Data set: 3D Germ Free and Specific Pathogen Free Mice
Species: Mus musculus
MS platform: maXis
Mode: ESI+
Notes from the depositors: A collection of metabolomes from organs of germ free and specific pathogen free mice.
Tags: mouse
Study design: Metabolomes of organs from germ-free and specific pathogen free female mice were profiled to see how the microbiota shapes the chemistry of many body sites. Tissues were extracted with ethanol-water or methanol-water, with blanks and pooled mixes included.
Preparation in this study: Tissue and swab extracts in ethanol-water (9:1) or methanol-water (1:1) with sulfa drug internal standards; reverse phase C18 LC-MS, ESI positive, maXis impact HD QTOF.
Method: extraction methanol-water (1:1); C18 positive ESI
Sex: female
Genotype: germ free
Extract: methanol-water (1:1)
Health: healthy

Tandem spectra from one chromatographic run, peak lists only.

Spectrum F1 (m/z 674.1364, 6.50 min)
117.0888 11
161.0061 9
161.9559 11
184.0726 10
211.0942 9
252.8274 9
272.1606 11
291.2147 10
303.1635 8
318.8073 9
339.2383 8
349.0286 9
359.2558 9
366.1305 10
377.2364 8
380.0717 9
391.2085 10
395.4386 9
491.2729 9
498.1517 8
521.1387 26
550.1824 8
574.1807 8
580.1359 8
590.0215 9
594.1735 20
595.1562 8
596.1696 14
615.1922 8
616.1760 100
617.1795 31
618.1881 9
638.1670 10
656.1710 17
671.5103 8
672.1337 8

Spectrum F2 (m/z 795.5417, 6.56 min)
171.0634 8
176.9949 6
184.0794 8
288.1324 8
313.2730 6
375.1079 6
385.0598 5
427.2089 6
437.1917 7
452.0388 7
461.2181 7
503.1961 6
506.3044 7
512.7252 8
537.0383 8
537.4345 6
548.0580 6
563.0790 6
570.0960 9
570.2811 6
576.9845 8
593.1638 6
600.4333 6
616.1799 6
654.0695 10
659.1070 7
680.3109 6
690.1350 9
713.0274 6
713.9088 7
729.0189 6
733.5666 5
740.4796 8
744.4282 7
791.6174 6
795.5407 100

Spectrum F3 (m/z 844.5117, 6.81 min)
101.1119 5
104.1051 18
117.0909 6
151.0822 8
184.0721 29
185.0772 11
264.0207 6
283.7493 5
355.1119 6
391.2477 7
420.1389 5
439.2197 5
459.2419 23
459.3035 7
460.2548 11
475.2144 6
496.3457 5
497.3480 8
518.1501 5
518.3221 100
518.4133 6
519.3245 21
520.3193 12
553.3575 6
570.2577 6
594.9519 6
617.2226 8
631.1879 6
653.3227 7
656.0286 5
715.0091 6
720.3503 6
721.1616 6
798.0178 6
808.5080 7
828.5549 6

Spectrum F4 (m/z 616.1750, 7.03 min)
86.0978 7
97.0987 6
104.1084 7
123.8692 6
124.0839 6
168.0710 7
173.1338 6
175.0656 6
176.9895 6
179.1008 6
184.0733 15
241.1162 6
245.1269 6
255.0920 5
265.0031 7
275.1559 6
284.8852 11
301.2141 6
307.9582 6
317.2116 5
318.2178 8
319.2213 9
323.2659 7
341.2068 5
348.3006 6
353.1998 7
375.2578 7
415.8385 7
543.1379 9
556.2175 6
557.1611 45
557.4183 7
558.1736 29
559.1722 10
614.1815 8
616.1762 100

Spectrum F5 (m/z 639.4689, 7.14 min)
105.1124 16
115.0734 11
126.0002 15
141.0605 16
184.0736 100
185.0746 12
225.0735 14
239.1206 9
242.2972 10
255.1559 8
263.0946 10
266.1536 10
281.0337 13
313.1678 12
317.1975 12
321.2005 9
330.2734 10
337.1985 10
337.2606 14
365.6591 13
370.2079 17
373.1742 9
383.8441 12
387.2046 14
401.1712 13
409.1455 9
420.7300 12
435.1135 10
479.3489 10
497.4164 9
516.1387 11
541.3823 12
550.3085 9
561.1708 11
619.1404 9
637.3932 10

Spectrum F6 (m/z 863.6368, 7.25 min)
168.0994 8
184.0715 33
233.1485 7
237.2090 7
271.1282 8
319.0482 7
342.2982 7
347.2213 8
349.1676 11
349.2350 100
350.2345 22
364.2610 7
373.0815 7
373.1237 7
423.1221 8
426.2518 7
449.2197 8
465.3466 7
497.3491 7
516.2779 7
519.3946 7
522.3026 7
527.1566 7
535.0267 7
537.3931 44
538.4006 18
539.3874 13
540.4014 7
554.3627 8
615.2283 8
625.9840 7
681.4204 7
728.4608 7
771.5001 8
844.5427 9
860.5853 7

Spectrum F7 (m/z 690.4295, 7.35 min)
117.0693 7
140.0659 8
164.9265 8
170.1962 10
184.0736 100
185.0799 9
218.1138 7
242.2846 9
259.2202 8
267.2929 7
310.3072 7
349.2335 37
349.2662 7
361.2283 7
363.2494 11
365.2219 14
365.2651 6
367.2419 8
369.2521 7
381.2039 8
391.2279 8
393.3303 6
403.1532 7
451.3418 8
547.3510 8
571.2864 9
575.0048 7
592.2523 7
621.2291 7
646.4123 9
660.4194 7
666.3533 8
667.3954 7
674.3668 7
674.4235 11
688.4182 8

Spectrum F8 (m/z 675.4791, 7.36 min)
87.0449 12
119.0500 8
121.0603 10
124.9959 9
133.0879 11
155.0119 9
175.0777 11
177.0903 10
181.0858 10
184.0741 38
185.0692 10
186.0765 8
208.1347 9
291.2283 12
317.2050 11
329.0751 10
336.2792 8
349.2350 100
350.1846 11
350.2383 34
350.7800 8
352.2074 10
361.2706 12
367.2374 8
377.2171 12
382.2761 9
383.9219 8
477.7442 8
480.2981 9
487.2673 9
495.2375 9
499.2757 8
537.3826 9
563.1455 8
613.2782 8
617.3363 10

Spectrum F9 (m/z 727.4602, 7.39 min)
92.0938 13
184.0753 29
247.1981 13
270.1115 17
270.9845 14
275.0079 16
284.0508 16
292.9370 13
307.1150 15
339.2529 18
341.3064 22
341.3431 13
349.2365 13
353.2003 13
396.2769 16
440.0825 15
441.3469 19
453.1808 19
459.3205 19
465.3557 13
467.4163 23
468.3403 15
484.2486 21
506.3538 17
515.3801 14
526.9244 21
527.3215 15
537.3894 15
559.0488 14
565.4260 13
572.2722 16
589.3021 17
602.2714 13
664.2103 14
724.5338 15
727.4601 100

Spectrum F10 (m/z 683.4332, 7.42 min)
99.0456 18
113.1326 13
177.1139 15
184.0755 35
199.0642 14
239.2740 13
241.1101 10
247.2104 12
265.1327 11
313.2729 11
338.0966 13
339.1538 11
341.3244 10
349.2286 11
350.0652 10
354.3067 10
357.1410 12
374.2305 12
379.2385 14
381.8832 13
389.1937 11
395.2010 15
396.2726 23
397.2110 10
407.3136 12
441.2756 10
478.3130 11
482.8625 12
483.9989 11
489.1510 12
492.7848 12
496.2505 14
537.3943 12
624.3292 12
680.4479 11
683.4319 100

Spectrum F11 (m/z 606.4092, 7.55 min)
86.0978 11
123.1138 9
135.0811 9
178.1207 9
179.1808 8
184.0724 100
185.0740 18
236.8388 10
239.0927 12
246.9230 9
265.2558 10
277.0322 8
282.1742 9
282.9427 8
284.8552 10
294.2448 9
307.2228 7
308.2166 7
319.2153 15
322.2127 7
323.2519 8
341.3025 8
347.2221 15
354.2095 9
355.1866 9
364.2726 8
403.7310 7
407.2896 7
447.2083 7
457.2478 9
465.3601 9
467.3430 8
486.2670 9
501.1469 8
575.3669 8
606.4175 9

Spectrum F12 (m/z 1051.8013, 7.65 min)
99.0398 6
184.0754 8
247.3045 8
258.1622 7
279.1773 8
363.2001 6
369.2028 7
385.1772 7
394.8854 6
421.3378 5
508.1225 6
519.3048 6
535.2759 6
537.3935 100
537.4532 16
538.3981 31
538.4696 10
539.0261 6
539.3953 15
540.3932 11
542.4328 5
587.2389 5
620.2539 8
670.3931 7
729.0250 6
730.4855 7
735.0270 7
756.4743 5
785.2996 6
801.0983 6
850.4352 5
862.9268 7
875.1036 6
892.9050 7
904.3641 5
957.4825 6

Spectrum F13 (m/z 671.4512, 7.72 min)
115.9879 16
151.0505 10
184.0743 60
186.1091 9
216.8651 11
241.0919 9
268.8880 12
312.2644 13
331.2243 9
332.9196 11
341.2910 11
345.2289 11
346.2305 10
347.1410 9
347.2194 100
347.2564 21
348.2268 31
350.2898 9
363.2545 9
364.2523 13
365.1500 12
371.2552 16
374.2310 9
391.2833 10
393.2636 14
394.2695 9
397.0373 10
407.1657 10
455.2104 9
463.3427 10
478.3920 10
483.3635 9
487.4386 10
504.8255 11
531.3572 10
601.7986 10

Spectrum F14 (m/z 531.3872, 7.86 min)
89.0059 8
115.0216 10
119.0457 9
143.0136 34
151.1164 7
156.0482 10
163.0176 7
164.1515 6
164.9190 10
176.9264 7
184.0727 7
265.1751 13
293.2571 6
297.2431 8
301.2147 12
303.2224 7
312.2187 6
322.2059 7
329.2158 18
340.9724 10
359.1089 5
359.1880 10
375.7476 9
385.2201 9
386.0164 8
406.1836 5
411.1423 5
413.2126 7
423.1923 7
427.2462 7
438.8909 4
450.9495 6
462.1753 7
467.1115 11
491.2554 6
531.3875 100

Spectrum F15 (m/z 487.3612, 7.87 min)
142.9532 9
149.0586 10
159.1024 7
165.1080 9
183.0519 5
208.9356 8
213.0095 9
217.2722 8
267.1209 7
287.1920 5
311.1869 11
311.2992 5
315.0068 7
328.1707 6
341.2037 8
363.2797 8
371.1494 5
381.3246 6
392.2748 10
395.2450 8
399.2108 5
413.0551 12
427.2134 8
427.3079 4
431.3071 5
437.1982 5
443.2325 5
465.1930 9
469.3352 8
479.4925 6
479.8408 5
487.3619 100

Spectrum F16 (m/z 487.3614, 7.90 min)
80.9482 11
135.0928 9
137.0545 9
140.0024 7
140.1436 13
156.0159 8
157.0828 9
164.9190 8
184.0780 11
186.9153 9
187.0105 7
232.9850 8
255.1019 7
273.2538 7
302.1399 5
323.2593 11
343.2151 7
397.1798 5
423.0818 9
444.0782 6
479.3401 7
482.7014 5
487.3593 100

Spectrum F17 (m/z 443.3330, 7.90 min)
111.0827 11
115.9665 12
118.0652 5
121.0691 11
163.1496 9
195.1656 8
196.1054 4
206.0692 7
208.0773 5
210.1844 7
241.0764 9
256.0425 10
267.2898 6
271.0992 6
311.1974 7
322.0881 7
322.1523 4
323.2557 9
325.2423 8
327.1811 11
330.1975 7
330.9963 10
331.2314 8
341.1926 10
356.1466 7
360.1266 10
371.3600 7
377.2943 10
399.2385 5
409.1334 8
427.3941 7
435.0181 8
441.2301 9
441.2635 9
441.7522 5
443.3337 100

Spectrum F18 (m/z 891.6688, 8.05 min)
88.1089 11
102.0595 10
175.1143 8
184.0730 26
185.0716 9
203.1376 8
279.1305 12
288.1391 9
311.1831 11
312.1482 9
333.2311 8
346.1672 9
375.2873 10
376.2175 9
377.2736 26
420.1753 8
432.3518 9
442.0527 11
519.6894 9
523.9487 8
536.7066 10
537.3971 100
538.3990 49
541.2477 9
549.2685 8
569.2988 8
580.3700 8
619.7781 11
630.1691 9
655.4020 11
760.4041 9
794.6796 9
832.5931 8
843.9599 8
856.4796 8
887.5627 9

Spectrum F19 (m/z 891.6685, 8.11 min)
184.0717 8
375.2534 5
377.2626 8
498.1564 5
536.0838 5
537.3931 100
538.3963 42
539.3900 17
540.3936 7

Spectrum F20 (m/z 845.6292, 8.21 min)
78.0681 5
138.0619 6
142.0517 6
180.1457 5
184.0742 53
185.0795 6
186.0740 5
198.0535 5
199.1517 6
214.1398 6
220.1534 5
224.8799 6
225.1423 5
231.1382 5
232.1123 5
276.1369 5
323.3134 5
331.2226 63
332.2323 33
339.2864 6
343.2192 5
359.1847 6
365.9523 5
383.2489 6
390.1874 5
532.2868 5
537.3944 100
537.4769 7
538.3989 51
539.3975 13
540.3987 7
545.3030 5
545.4312 7
605.5502 6
765.0668 6
828.5363 8

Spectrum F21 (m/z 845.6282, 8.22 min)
77.0945 5
137.0569 4
177.1169 4
184.0738 38
185.0709 5
201.0918 4
233.9541 7
250.0474 5
313.2805 6
329.1474 4
331.2246 65
332.2232 14
341.2957 5
355.2658 5
360.1533 4
379.3437 5
470.2445 5
473.2841 5
479.3491 4
535.3038 5
537.3965 100
538.3998 39
538.4632 8
538.5074 4
539.3927 6
540.3828 7
549.2554 4
587.5908 4
591.5100 4
706.6414 4
828.5498 5

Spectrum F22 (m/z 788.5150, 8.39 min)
83.0868 7
95.0860 8
108.1131 8
119.9626 11
133.0627 7
184.0738 100
186.0710 6
191.1404 6
226.0765 7
264.8417 7
265.0617 6
278.2513 6
283.0064 6
293.2161 7
306.2134 6
311.2534 7
314.2732 7
343.2224 8
355.9590 8
407.2256 6
439.9615 7
464.8927 6
483.0420 6
529.3868 6
537.3946 16
538.4076 9
545.0283 6
559.1851 6
605.5519 12
615.4952 6
645.4811 6
651.5201 6
752.4717 12
770.5284 9
786.5085 7
788.5189 8

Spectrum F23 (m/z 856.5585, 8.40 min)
133.0833 9
143.0863 13
165.0721 10
169.0726 11
184.0733 100
185.0777 16
244.9063 11
335.2633 10
341.2051 9
343.2208 12
343.2578 13
344.1805 9
345.2397 10
347.2631 11
366.3016 11
435.7687 11
451.3039 9
537.4020 16
538.3996 10
541.4070 10
546.2820 9
573.2236 11
619.5211 13
689.3887 9
694.9218 10
710.4398 9
756.5450 9
795.4759 9
797.4813 11
806.5139 9
814.5671 9
838.5717 11
840.5686 10
841.5698 9
854.5621 28
856.5613 29

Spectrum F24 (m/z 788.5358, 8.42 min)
98.9844 7
132.0945 8
139.0772 7
184.0733 100
185.0764 17
213.1136 7
243.2107 8
259.0315 8
279.1306 9
299.2306 7
315.2148 7
327.1845 8
343.2186 9
351.2603 13
381.0953 8
399.7708 7
423.2370 8
441.1798 7
455.7403 8
482.4436 9
490.2203 10
510.2842 7
537.3846 9
538.3980 14
538.4905 9
553.2499 7
603.3743 9
605.5458 11
606.5594 12
607.4535 8
615.4903 7
634.5132 8
696.0593 7
754.5505 8
768.2853 9
770.5293 9

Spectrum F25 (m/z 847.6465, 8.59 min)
64.9276 4
111.0428 5
184.0732 24
185.0764 8
189.1312 4
280.2942 5
333.2403 24
336.2317 4
381.2855 4
409.9740 5
459.3034 4
496.3659 4
516.9742 5
518.9603 5
528.6414 5
537.3926 100
537.5081 4
538.3973 43
538.4655 5
539.3918 19
539.4588 4
557.6442 4
625.4625 5
671.5410 4
775.8522 4
791.4575 4

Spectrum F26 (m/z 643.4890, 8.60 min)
79.0510 7
163.0021 9
164.9213 6
184.0760 11
188.0991 7
197.2035 7
221.8964 7
237.1234 6
249.9338 6
279.1138 8
303.0905 6
313.2694 7
315.1898 7
323.1517 7
329.3163 8
331.1876 9
332.2715 6
332.9807 6
333.1113 6
333.2394 100
334.2409 31
335.1315 7
335.2498 7
337.0995 7
337.1360 7
363.2830 6
377.1626 7
389.2995 9
417.3195 7
476.2588 7
508.3234 7
561.3961 6
600.1652 6
627.3875 11
640.7117 6
641.4430 8

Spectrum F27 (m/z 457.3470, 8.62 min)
54.8996 7
135.1172 13
151.0842 9
155.8814 11
156.9604 6
164.9390 8
174.1500 8
183.8106 5
184.0721 11
193.0824 14
210.9743 7
222.9931 9
225.1564 8
236.8262 8
253.1935 7
271.1115 6
271.1443 10
276.9887 9
309.8305 7
320.1815 8
334.2365 5
338.1912 8
339.0581 8
339.8969 6
343.2142 8
357.1443 11
359.3566 9
366.8755 5
368.2665 5
371.1599 10
388.8285 9
413.0297 10
416.3450 9
436.1870 6
455.3151 6
457.3481 100

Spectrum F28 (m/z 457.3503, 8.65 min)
81.9923 7
87.0447 6
121.1083 6
131.0500 7
172.1387 8
185.0094 7
189.1283 7
248.1707 8
253.0009 3
257.1534 5
270.0263 4
271.1249 5
272.1078 7
285.1369 8
293.1272 5
303.1527 6
314.1530 5
316.0373 8
317.1868 8
319.2080 6
319.2683 5
338.2171 6
343.2183 3
373.2734 7
385.3950 7
390.7873 3
412.1862 5
416.7998 7
438.3114 5
440.0736 5
454.3659 6
455.2010 6
455.7483 6
457.3501 100

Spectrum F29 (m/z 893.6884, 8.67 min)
537.3958 100
538.3975 28
539.3973 11

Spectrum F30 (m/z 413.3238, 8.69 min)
95.0880 17
101.0761 12
107.0842 9
109.1013 11
123.0434 16
123.0765 10
125.0737 13
162.1331 12
170.9934 5
171.1104 11
197.0587 10
198.9972 6
209.0822 8
219.1074 8
233.1459 11
235.1139 10
268.0835 12
292.9134 10
293.1754 8
321.2968 11
330.3422 11
337.2935 12
363.1472 6
386.2039 12
390.1831 7
391.1851 8
400.3675 8
413.3241 100

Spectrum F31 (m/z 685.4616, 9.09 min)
109.1055 14
128.0749 13
163.1217 14
178.8911 15
184.0807 11
249.0613 13
264.8612 13
265.8683 11
269.2368 11
288.7268 13
293.2162 10
298.1486 13
321.2504 15
329.1834 12
331.2713 12
347.3003 14
361.2366 12
374.3195 16
375.1930 11
385.2678 11
389.3511 12
412.3443 12
439.3366 12
446.2803 11
496.4061 15
513.2750 10
517.0786 11
538.3710 11
538.8046 11
541.2853 11
546.3519 11
554.0500 10
587.3448 11
683.3480 11
683.4260 11
685.4650 100

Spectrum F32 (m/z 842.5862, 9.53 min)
87.0467 15
162.0595 12
162.9033 12
184.0739 100
184.1017 14
185.0758 13
186.0736 12
200.1202 12
208.0657 10
238.8930 13
267.2116 11
277.2076 11
282.0107 12
339.1978 11
348.1266 10
351.1745 11
365.2788 11
368.2939 12
387.0673 10
394.7508 10
399.2581 12
427.8131 13
444.7149 12
459.2948 12
463.3594 12
473.2964 12
483.1074 14
492.3747 10
558.3156 10
583.4534 11
603.3058 10
624.4487 11
771.0756 12
824.5736 14
830.9479 11
840.3373 10

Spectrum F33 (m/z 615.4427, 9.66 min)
89.0612 12
110.0689 8
128.0861 10
135.1205 10
166.0928 11
177.0109 10
227.2437 10
242.8451 7
244.8504 13
284.8051 7
289.1627 10
312.2924 9
313.3049 8
337.2277 7
363.1735 10
368.2560 11
377.2058 9
385.3760 8
391.2792 8
395.1303 7
402.3346 7
405.3306 9
416.2081 8
419.3448 8
421.2398 7
425.2065 10
445.1135 8
469.3481 10
473.3746 7
489.1911 7
532.8319 7
567.3848 7
569.3278 10
611.8925 17
612.8845 7
615.4389 100

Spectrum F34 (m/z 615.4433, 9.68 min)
80.9482 13
136.0766 12
136.1183 10
143.0126 13
144.0772 16
162.9136 15
172.0869 11
175.0961 13
186.8882 13
189.1095 13
207.0578 13
249.2527 11
253.1025 12
267.1176 9
283.2675 11
299.1964 10
318.0695 13
327.2855 10
349.2702 10
355.0597 10
360.3267 11
373.2971 10
375.9673 11
404.8826 11
451.3042 14
474.4177 10
485.1854 11
497.3987 13
503.3125 10
522.0809 12
552.9931 12
560.3471 14
596.4562 10
612.4172 12
613.3375 13
615.4453 100

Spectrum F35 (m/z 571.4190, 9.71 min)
85.0643 13
89.0555 9
163.0808 7
174.0532 13
189.1147 7
207.1834 8
227.1896 11
236.9857 10
239.1250 9
252.1322 7
257.0261 9
259.1657 7
287.1479 7
288.1964 9
297.1913 9
315.1228 9
323.9849 7
325.1595 9
341.1739 7
347.0406 10
365.1723 7
367.3064 10
376.1866 10
385.1806 8
385.2235 12
391.2749 10
401.3062 8
414.3120 8
428.1954 10
486.2844 7
527.3485 8
529.3635 10
564.0604 12
569.3398 9
569.3738 14
571.4171 100

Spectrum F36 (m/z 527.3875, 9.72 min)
95.0839 9
119.0824 11
124.0929 9
133.0878 13
135.1481 10
163.1012 8
164.9162 9
174.0480 11
181.1579 10
245.0741 9
247.1667 9
252.1417 8
262.8235 8
267.1303 9
326.2107 12
329.0027 8
361.3017 9
363.3058 8
365.2369 11
371.1720 8
377.3943 8
384.3228 9
385.0948 9
388.7468 10
389.3506 9
403.2638 13
422.4315 8
429.2985 8
430.4071 8
450.4045 8
481.1082 9
485.3030 9
485.3931 9
486.3896 8
525.2007 8
527.3907 100

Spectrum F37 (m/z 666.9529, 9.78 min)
87.0444 55
115.0776 35
125.1336 39
136.0834 36
145.0852 98
163.0962 33
171.1002 37
200.1242 51
203.1263 39
215.1617 36
229.1456 68
239.2342 35
255.1145 35
258.1620 37
261.1649 48
284.8151 70
313.2028 36
316.7129 45
319.2139 40
357.2014 34
375.3159 35
377.2516 39
392.0108 33
399.2343 33
417.2412 37
424.7310 34
435.2916 40
467.3217 38
496.2773 35
507.3786 36
552.3338 40
610.0283 39
611.2367 34
664.4449 100
665.3121 34
666.9476 40

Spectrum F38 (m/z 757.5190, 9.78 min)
107.0924 13
117.0920 29
121.0581 14
157.1002 13
175.1290 42
184.0736 100
186.1221 24
200.1182 17
215.1462 32
233.1696 24
244.1633 34
255.1557 13
273.1846 17
276.2619 15
278.0622 16
279.2701 12
293.2194 15
299.7293 15
337.0121 13
342.2287 14
344.7560 13
350.9921 14
367.3486 15
387.2317 12
390.2613 13
447.2841 13
464.3185 14
480.1279 12
488.3471 15
513.4863 14
554.3538 15
596.3975 13
633.0519 13
662.4509 12
698.0641 13
757.5145 28

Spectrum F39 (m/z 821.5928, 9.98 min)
86.0960 11
118.0911 12
123.0390 10
142.9413 9
184.0735 100
184.8819 10
185.0803 12
200.9761 11
229.1415 11
231.1892 8
239.2435 9
331.1337 8
397.2114 11
418.3806 9
443.1194 9
452.2969 11
495.4089 9
519.4270 10
536.3893 8
551.5027 8
615.4954 8
617.5091 11
633.1972 9
635.4952 8
637.4661 8
640.8433 8
653.0891 9
680.0003 13
685.4304 10
692.4456 8
800.5784 8
801.5933 10
818.5885 11
819.5809 9
819.6442 13
821.5931 56

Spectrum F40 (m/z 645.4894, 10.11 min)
82.9455 10
140.9070 13
142.9293 14
145.0355 8
151.0723 10
153.0898 14
157.0853 9
157.1176 11
174.1346 12
204.9834 10
255.2351 13
265.2559 8
288.1729 12
294.1971 10
337.1472 8
357.1450 7
367.2152 8
413.3174 10
437.3344 12
438.6907 8
443.1381 8
448.2895 10
455.3608 9
463.2782 7
517.3720 8
532.5472 10
533.3228 10
534.3378 10
555.1169 8
563.3669 12
573.4805 7
577.4193 8
584.9958 8
620.3574 10
643.4803 11
645.4866 100
